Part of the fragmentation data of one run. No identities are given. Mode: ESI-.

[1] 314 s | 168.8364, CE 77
44.772 (58)
55.560 (54)
71.110 (65)
95.551 (50)
100.044 (56)
101.744 (51)
168.837 (999)

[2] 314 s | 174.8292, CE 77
101.931 (103)
114.022 (93)
126.867 (89)
174.829 (999)

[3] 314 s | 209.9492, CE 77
61.988 (999)
63.534 (106)
72.881 (88)
91.772 (82)
126.350 (86)
199.356 (76)
209.949 (131)

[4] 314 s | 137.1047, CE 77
43.963 (111)
47.501 (139)
78.565 (120)
90.435 (114)
137.105 (999)

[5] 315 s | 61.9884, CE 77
45.994 (67)
61.988 (999)

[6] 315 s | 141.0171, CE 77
59.014 (999)

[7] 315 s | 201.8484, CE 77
59.014 (815)
60.017 (99)
61.988 (999)
158.036 (80)

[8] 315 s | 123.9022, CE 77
49.519 (70)
55.379 (79)
85.454 (65)
92.108 (67)
118.888 (77)
123.902 (999)

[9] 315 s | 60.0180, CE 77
59.014 (5)
60.017 (999)

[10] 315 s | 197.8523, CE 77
61.988 (999)

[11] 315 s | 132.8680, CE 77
47.210 (21)
56.089 (22)
99.110 (23)
132.868 (999)

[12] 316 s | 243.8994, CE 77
61.988 (999)
67.981 (83)
75.044 (79)
131.136 (87)
165.907 (80)
197.906 (158)

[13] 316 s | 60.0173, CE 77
60.017 (999)

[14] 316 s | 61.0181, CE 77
61.018 (999)

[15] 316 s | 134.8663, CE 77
40.500 (17)
48.892 (17)
57.304 (17)
86.856 (17)
134.866 (999)

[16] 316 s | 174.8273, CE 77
59.014 (148)
65.580 (150)
71.036 (126)
87.310 (120)
103.469 (137)
108.539 (135)
174.829 (999)

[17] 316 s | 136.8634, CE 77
62.655 (75)
95.795 (68)
134.297 (70)
136.863 (999)

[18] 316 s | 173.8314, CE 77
42.224 (726)
44.441 (683)
52.362 (801)
68.266 (698)
71.320 (745)
77.183 (798)
121.869 (747)
168.978 (722)
173.832 (999)

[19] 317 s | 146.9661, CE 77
45.994 (41)
61.988 (999)

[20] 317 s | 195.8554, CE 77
61.988 (999)

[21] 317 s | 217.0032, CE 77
59.014 (999)
174.993 (282)
217.004 (50)

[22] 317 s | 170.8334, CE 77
47.932 (37)
104.087 (34)
115.139 (31)
170.834 (999)

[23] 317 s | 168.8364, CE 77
47.727 (77)
59.074 (61)
95.846 (64)
99.726 (65)
141.049 (64)
168.836 (999)

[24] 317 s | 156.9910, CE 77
59.014 (999)
112.922 (81)
141.123 (60)
142.102 (65)

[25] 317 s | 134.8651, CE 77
60.090 (24)
122.108 (22)
134.866 (999)

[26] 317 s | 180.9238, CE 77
41.014 (150)
83.025 (999)
112.924 (227)
180.924 (244)

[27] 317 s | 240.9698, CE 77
59.014 (999)
63.058 (174)
159.855 (189)

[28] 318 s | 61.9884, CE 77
45.994 (69)
61.988 (999)

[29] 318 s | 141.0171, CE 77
59.014 (999)

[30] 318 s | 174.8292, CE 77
44.164 (103)
68.742 (99)
94.503 (84)
121.323 (97)
151.558 (84)
174.829 (999)

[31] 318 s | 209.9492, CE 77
61.988 (999)
81.011 (85)
196.899 (85)
209.949 (86)

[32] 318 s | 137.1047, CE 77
40.048 (133)
48.841 (159)
50.773 (180)
58.490 (158)
80.758 (125)
137.105 (999)

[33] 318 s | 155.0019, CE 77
133.418 (989)
140.933 (999)

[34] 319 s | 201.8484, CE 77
59.014 (708)
60.017 (84)
61.988 (999)
103.858 (53)
108.870 (55)
145.011 (52)

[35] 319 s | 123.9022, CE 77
40.693 (66)
47.757 (65)
59.160 (68)
68.426 (64)
78.304 (64)
94.031 (70)
123.902 (999)

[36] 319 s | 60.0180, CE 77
60.017 (999)

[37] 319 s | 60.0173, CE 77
60.017 (999)

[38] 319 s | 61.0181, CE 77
61.018 (999)

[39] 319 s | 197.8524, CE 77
45.994 (53)
61.988 (999)

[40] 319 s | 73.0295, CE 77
73.030 (999)

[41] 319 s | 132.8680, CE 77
41.152 (24)
42.843 (22)
43.613 (23)
44.732 (22)
73.766 (27)
98.124 (23)
132.868 (999)

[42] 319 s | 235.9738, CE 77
59.014 (999)
61.434 (83)
95.121 (83)
108.865 (82)
123.559 (83)

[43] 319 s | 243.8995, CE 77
56.225 (72)
61.988 (999)
76.525 (87)
78.711 (97)
197.907 (170)

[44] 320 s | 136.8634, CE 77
40.844 (46)
43.505 (42)
50.676 (50)
108.455 (57)
136.863 (999)

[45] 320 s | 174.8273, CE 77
43.993 (124)
48.901 (122)
155.143 (131)
174.829 (999)

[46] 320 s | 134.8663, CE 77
45.800 (20)
48.330 (22)
59.208 (23)
77.528 (21)
91.133 (26)
134.866 (999)

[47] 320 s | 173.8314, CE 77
70.090 (972)
84.387 (802)
94.168 (862)
95.072 (947)
134.475 (922)
165.283 (999)

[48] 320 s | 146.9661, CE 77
61.988 (999)

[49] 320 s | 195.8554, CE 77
61.988 (999)

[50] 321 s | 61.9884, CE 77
45.994 (62)
61.988 (999)

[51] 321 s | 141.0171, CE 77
59.014 (999)

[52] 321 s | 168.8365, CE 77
74.867 (55)
122.525 (42)
168.837 (999)

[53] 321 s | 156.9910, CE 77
59.014 (999)
114.350 (67)
124.979 (66)
127.381 (77)

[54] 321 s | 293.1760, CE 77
106.139 (75)
220.147 (592)
221.155 (999)
236.106 (591)

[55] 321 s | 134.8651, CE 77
44.667 (23)
52.457 (25)
63.420 (25)
114.053 (21)
134.866 (999)

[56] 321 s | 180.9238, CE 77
41.045 (136)
83.025 (999)
105.905 (115)
112.923 (171)
180.924 (252)

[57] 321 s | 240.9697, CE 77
59.014 (999)
117.049 (201)
122.006 (177)

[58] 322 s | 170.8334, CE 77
49.192 (32)
50.829 (31)
104.221 (32)
145.143 (39)
170.834 (999)

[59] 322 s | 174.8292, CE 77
43.370 (81)
46.787 (93)
66.372 (76)
68.559 (98)
155.900 (102)
174.829 (999)

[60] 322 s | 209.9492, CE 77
61.988 (999)
62.101 (69)
82.755 (71)
86.318 (71)
209.949 (107)

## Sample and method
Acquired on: Thermo Orbitrap Exploris 240
Run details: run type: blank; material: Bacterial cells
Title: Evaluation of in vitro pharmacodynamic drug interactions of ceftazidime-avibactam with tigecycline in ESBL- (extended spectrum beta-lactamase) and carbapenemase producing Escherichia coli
